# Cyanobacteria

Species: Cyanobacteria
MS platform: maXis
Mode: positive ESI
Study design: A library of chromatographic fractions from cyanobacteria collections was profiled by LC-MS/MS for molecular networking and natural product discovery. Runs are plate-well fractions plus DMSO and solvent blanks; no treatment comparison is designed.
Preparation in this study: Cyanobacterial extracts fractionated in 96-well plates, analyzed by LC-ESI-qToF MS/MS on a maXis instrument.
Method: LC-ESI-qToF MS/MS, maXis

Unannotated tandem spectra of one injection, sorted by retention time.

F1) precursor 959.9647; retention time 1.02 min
101.0051; 8.6% | 469.4144; 7.3% | 664.2538; 8.9% | 799.6360; 6.6% | 806.3868; 7.7% | 823.1111; 7.5% | 824.1221; 7.4% | 838.7040; 6.3% | 860.5335; 6.0% | 959.9632; 100.0%

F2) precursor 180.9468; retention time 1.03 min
101.0028; 100.0% | 102.0037; 18.5% | 102.9789; 6.7% | 114.9857; 12.1% | 124.9857; 7.0% | 134.9559; 18.8% | 140.0088; 13.3% | 141.9579; 20.3% | 144.9904; 8.6% | 162.9751; 16.8%

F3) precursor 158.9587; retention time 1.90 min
97.9945; 100.0% | 101.0010; 12.4% | 106.9988; 68.5% | 107.9978; 11.9% | 116.0046; 26.3% | 116.9774; 10.0% | 117.0020; 12.6% | 137.0013; 54.4% | 138.0019; 8.1% | 146.0079; 38.2%

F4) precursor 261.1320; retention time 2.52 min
134.9548; 11.7% | 180.9394; 9.7% | 181.0894; 11.7% | 183.0996; 8.6% | 184.9899; 9.7% | 185.1128; 7.7% | 201.1147; 9.9% | 207.1371; 7.4% | 259.1153; 10.0% | 261.1308; 100.0%

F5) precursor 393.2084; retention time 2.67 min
149.0238; 11.1% | 167.0347; 5.9% | 216.9876; 6.6% | 247.8588; 4.9% | 252.0405; 5.9% | 271.1025; 4.8% | 318.9067; 5.0% | 329.1851; 5.4% | 390.2188; 5.0% | 393.2100; 100.0%

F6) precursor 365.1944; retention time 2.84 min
147.0816; 9.4% | 211.0625; 6.7% | 286.3119; 7.0% | 289.1428; 9.2% | 319.1505; 11.1% | 345.1613; 7.2% | 347.1830; 52.2% | 348.1872; 11.9% | 363.1757; 14.8% | 365.1941; 100.0%

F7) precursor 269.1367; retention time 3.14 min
105.0717; 7.7% | 135.1134; 11.8% | 142.0455; 8.4% | 146.0104; 8.6% | 181.1054; 7.6% | 184.0501; 7.7% | 190.0793; 7.4% | 235.0634; 7.4% | 267.1187; 10.0% | 269.1349; 100.0%

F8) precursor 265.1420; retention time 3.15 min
132.8534; 7.8% | 135.1180; 7.0% | 151.0110; 7.1% | 151.8417; 6.6% | 160.0502; 6.5% | 196.0692; 7.0% | 209.1269; 7.1% | 224.1315; 6.7% | 263.1250; 14.5% | 265.1422; 100.0%

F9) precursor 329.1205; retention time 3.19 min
85.0725; 10.1% | 137.0590; 9.6% | 139.0092; 10.1% | 221.0823; 27.4% | 249.0856; 10.1% | 277.1227; 11.0% | 279.1275; 10.6% | 291.1979; 21.9% | 327.1014; 10.6% | 329.1203; 100.0%

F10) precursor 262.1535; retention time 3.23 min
135.1227; 71.0% | 163.1139; 75.4% | 164.1205; 68.2% | 173.0704; 82.6% | 182.1264; 100.0% | 183.1085; 84.1% | 185.0695; 79.7% | 197.1520; 74.0% | 211.1436; 71.0% | 224.1077; 75.4%

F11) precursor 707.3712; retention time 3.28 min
205.0841; 7.2% | 207.0991; 37.7% | 208.1002; 7.3% | 211.0618; 16.9% | 223.0641; 9.5% | 319.1522; 23.1% | 363.1510; 7.1% | 365.1938; 100.0% | 366.1995; 23.9% | 367.2001; 8.8%

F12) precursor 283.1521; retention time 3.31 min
145.0643; 10.0% | 165.0922; 10.0% | 165.1255; 9.6% | 175.0975; 10.0% | 177.1339; 11.6% | 203.1028; 33.8% | 263.1301; 9.6% | 264.2192; 9.8% | 281.1349; 27.4% | 283.1514; 100.0%

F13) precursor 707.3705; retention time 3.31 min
207.0986; 50.2% | 208.1001; 5.3% | 211.0622; 8.4% | 223.0634; 8.1% | 261.1437; 9.7% | 319.1522; 10.2% | 363.1450; 10.0% | 365.1931; 100.0% | 366.1967; 18.8% | 367.2006; 10.0%

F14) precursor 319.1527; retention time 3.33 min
106.9096; 10.5% | 150.1029; 10.1% | 162.9732; 100.0% | 164.9700; 11.7% | 164.9925; 9.8% | 189.1310; 9.4% | 240.9861; 41.1% | 258.0826; 9.6% | 271.1220; 10.1% | 319.1548; 17.6%

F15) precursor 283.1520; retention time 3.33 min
115.0646; 8.3% | 177.1275; 10.1% | 199.0033; 8.3% | 199.1550; 8.6% | 203.1051; 30.5% | 209.0980; 8.1% | 221.1172; 12.9% | 240.9916; 8.9% | 281.1346; 20.3% | 283.1517; 100.0%

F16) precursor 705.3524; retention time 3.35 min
205.0845; 5.9% | 207.0991; 60.5% | 208.1028; 9.2% | 211.0642; 8.2% | 261.1463; 7.6% | 319.1522; 10.0% | 363.1472; 6.0% | 365.1930; 100.0% | 366.1950; 24.2% | 381.1591; 4.7%

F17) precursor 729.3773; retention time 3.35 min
173.1331; 12.5% | 207.0989; 11.3% | 229.0801; 62.6% | 230.0797; 17.7% | 283.1245; 14.3% | 347.1756; 10.6% | 365.1919; 11.8% | 387.1766; 100.0% | 388.1757; 38.9% | 389.1850; 16.9%

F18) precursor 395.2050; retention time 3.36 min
126.1073; 9.3% | 145.0019; 9.4% | 166.0936; 9.8% | 207.0994; 100.0% | 208.0994; 9.6% | 261.1475; 27.0% | 283.1683; 10.4% | 319.1499; 18.2% | 347.1753; 9.1% | 393.2117; 16.9%

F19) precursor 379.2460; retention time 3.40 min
105.0718; 5.5% | 223.0732; 9.2% | 229.0737; 5.8% | 239.0360; 6.9% | 253.0463; 4.2% | 305.1028; 4.7% | 335.1223; 11.0% | 348.3005; 4.1% | 377.2304; 16.8% | 379.2466; 100.0%

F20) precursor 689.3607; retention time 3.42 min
207.0997; 49.2% | 223.0601; 15.9% | 319.1500; 20.4% | 332.1945; 17.2% | 347.1813; 45.4% | 349.1977; 100.0% | 350.2025; 24.0% | 363.1415; 19.4% | 365.1918; 96.6% | 366.1987; 20.2%

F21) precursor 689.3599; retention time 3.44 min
207.1010; 26.3% | 301.1404; 9.4% | 347.1805; 29.4% | 348.1877; 9.6% | 349.1982; 100.0% | 350.1998; 25.3% | 363.1360; 11.9% | 365.1930; 63.6% | 366.1932; 16.2% | 379.2432; 13.5%

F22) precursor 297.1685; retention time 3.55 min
155.0689; 10.3% | 162.9747; 11.2% | 183.1415; 6.4% | 199.1019; 5.8% | 211.0656; 4.3% | 240.9871; 4.4% | 257.9753; 4.6% | 279.1947; 12.2% | 295.1412; 5.2% | 297.1691; 100.0%

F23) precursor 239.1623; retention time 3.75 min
137.0975; 5.1% | 143.0816; 5.1% | 162.9743; 96.4% | 163.0757; 5.6% | 163.9768; 11.0% | 180.9810; 18.6% | 183.1197; 5.4% | 191.1152; 5.3% | 210.0633; 6.1% | 239.1625; 100.0%

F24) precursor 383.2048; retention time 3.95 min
205.0838; 8.4% | 239.1621; 8.2% | 251.1660; 6.2% | 289.2155; 8.4% | 290.1489; 9.6% | 305.1230; 7.9% | 307.1517; 15.2% | 321.1426; 7.6% | 381.2559; 8.5% | 383.2029; 100.0%

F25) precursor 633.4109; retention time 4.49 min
140.0672; 8.7% | 169.8546; 9.1% | 183.1199; 10.6% | 189.0519; 9.4% | 258.2816; 9.3% | 321.1821; 13.4% | 337.2310; 8.9% | 339.1905; 100.0% | 340.1966; 26.6% | 343.2298; 9.6%

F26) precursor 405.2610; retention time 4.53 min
53.9437; 10.5% | 131.0929; 12.0% | 303.1227; 17.7% | 323.1431; 15.3% | 335.1082; 10.4% | 339.1906; 43.2% | 363.1516; 13.0% | 365.1896; 16.3% | 403.2504; 11.1% | 405.2622; 100.0%

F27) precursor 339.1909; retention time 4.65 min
263.1546; 7.0% | 291.2328; 9.4% | 303.2268; 7.3% | 307.6767; 7.9% | 315.1737; 8.5% | 321.1782; 7.8% | 336.2555; 17.7% | 337.1885; 8.1% | 337.2482; 8.9% | 339.1906; 100.0%

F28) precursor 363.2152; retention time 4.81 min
207.1003; 61.6% | 246.1597; 46.5% | 287.1632; 15.1% | 293.1802; 15.6% | 315.1923; 48.2% | 323.1462; 15.4% | 333.1995; 21.7% | 334.2094; 14.3% | 361.2273; 19.8% | 363.2122; 100.0%

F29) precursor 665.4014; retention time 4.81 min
107.0846; 8.9% | 217.0851; 7.6% | 227.1037; 10.2% | 268.1403; 28.3% | 283.1247; 8.3% | 331.1597; 9.7% | 337.1789; 7.8% | 355.1861; 100.0% | 356.1898; 18.6% | 357.1907; 9.3%

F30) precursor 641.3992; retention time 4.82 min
207.0994; 7.0% | 246.1578; 25.6% | 247.1601; 6.0% | 287.1621; 5.5% | 315.1955; 6.8% | 333.2038; 100.0% | 334.2053; 27.9% | 335.2086; 6.2% | 355.1833; 11.0% | 356.1894; 6.0%
